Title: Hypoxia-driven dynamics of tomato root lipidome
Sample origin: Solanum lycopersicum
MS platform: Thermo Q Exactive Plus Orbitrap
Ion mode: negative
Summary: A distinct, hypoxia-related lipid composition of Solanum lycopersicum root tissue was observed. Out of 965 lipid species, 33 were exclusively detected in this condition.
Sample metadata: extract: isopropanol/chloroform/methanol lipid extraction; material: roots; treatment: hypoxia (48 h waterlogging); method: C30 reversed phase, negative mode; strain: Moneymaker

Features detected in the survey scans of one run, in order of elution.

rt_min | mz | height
0.06 | 176.9123 | 1.6e5
0.11 | 116.9314 | 8.8e4
0.11 | 247.8795 | 8.7e4
0.11 | 102.9401 | 6.5e4
0.14 | 371.8858 | 3.4e5
0.14 | 163.9208 | 6.7e4
0.19 | 417.8758 | 3.7e5
0.19 | 259.9006 | 3.2e5
0.19 | 293.8698 | 2.3e5
0.19 | 418.8762 | 1.7e5
0.19 | 301.9040 | 1.4e5
0.31 | 112.9884 | 5.2e4
0.33 | 100.9245 | 4.3e5
0.35 | 130.9277 | 2.9e5
0.39 | 117.9177 | 5.1e5
0.39 | 144.9175 | 8.5e4
0.39 | 335.9122 | 6.6e4
0.40 | 116.9237 | 8.3e4
0.46 | 112.9800 | 6.3e4
0.48 | 205.8391 | 1.0e5
0.48 | 197.8073 | 9.4e4
0.48 | 207.8361 | 8.9e4
0.48 | 112.9977 | 8.8e4
0.48 | 319.8171 | 5.8e4
0.51 | 112.9882 | 5.1e4
0.54 | 130.9277 | 2.2e5
0.54 | 113.0230 | 1.3e5
0.60 | 159.0652 | 5.2e5
0.60 | 133.9223 | 4.9e5
0.60 | 160.9344 | 1.8e5
0.60 | 188.1001 | 1.1e5
0.60 | 343.8524 | 5.6e4
0.60 | 219.8781 | 5.0e4
0.66 | 115.9152 | 9.6e4
0.68 | 100.9245 | 3.7e5
0.68 | 159.9380 | 5.1e4
0.73 | 156.8938 | 6.6e4
0.76 | 340.8595 | 7.5e4
0.80 | 341.8572 | 1.4e5
0.80 | 332.8265 | 7.0e4
0.80 | 116.9236 | 6.4e4
0.81 | 100.9245 | 4.7e5
0.81 | 160.8916 | 6.4e4
0.83 | 132.8990 | 5.2e5
0.83 | 130.9277 | 3.8e5
0.83 | 117.9238 | 1.8e5
0.85 | 332.9921 | 3.6e5
0.85 | 335.0986 | 2.7e5
0.85 | 183.8970 | 1.7e5
0.88 | 131.0337 | 5.5e5
0.88 | 110.8975 | 4.6e5
0.88 | 354.8492 | 4.6e5
0.88 | 301.0713 | 4.2e5
0.88 | 159.0288 | 4.2e5
0.88 | 469.1928 | 3.7e5
0.88 | 314.8615 | 3.3e5
0.88 | 255.0278 | 3.2e5
0.88 | 474.1770 | 3.2e5
0.88 | 213.0147 | 3.1e5
0.88 | 304.8328 | 2.9e5
0.88 | 120.9263 | 2.7e5
0.88 | 268.0311 | 2.7e5
0.88 | 240.9987 | 2.7e5
0.88 | 318.0902 | 2.3e5
0.88 | 423.0898 | 2.3e5
0.88 | 139.0058 | 1.7e5
0.88 | 265.0566 | 1.6e5
0.88 | 185.0447 | 1.2e5
0.90 | 196.9463 | 5.6e5
0.90 | 215.0324 | 5.1e5
0.90 | 417.2134 | 5.0e5
0.90 | 459.1641 | 4.4e5
0.90 | 397.1269 | 4.4e5
0.90 | 170.8917 | 4.4e5
0.90 | 357.1200 | 4.3e5
0.90 | 385.1142 | 4.3e5
0.90 | 364.0959 | 4.1e5
0.90 | 237.0249 | 4.0e5
0.90 | 226.0120 | 4.0e5
0.90 | 247.1186 | 3.7e5
0.90 | 347.0890 | 3.2e5
0.90 | 299.1079 | 3.2e5
0.90 | 267.0278 | 2.9e5
0.90 | 601.2271 | 2.9e5
0.90 | 329.1205 | 2.8e5
0.90 | 225.0612 | 2.7e5
0.90 | 143.0337 | 2.6e5
0.90 | 179.0553 | 2.5e5
0.90 | 213.9632 | 2.4e5
0.90 | 559.2161 | 2.3e5
0.90 | 152.9948 | 2.0e5
0.90 | 228.8511 | 2.0e5
0.90 | 321.0562 | 1.9e5
0.90 | 431.1924 | 1.7e5
0.93 | 112.9799 | 5.6e5
0.93 | 358.0828 | 4.8e5
0.93 | 250.8331 | 4.8e5
0.93 | 325.0930 | 4.7e5
0.93 | 442.8938 | 4.4e5
0.93 | 370.8342 | 4.1e5
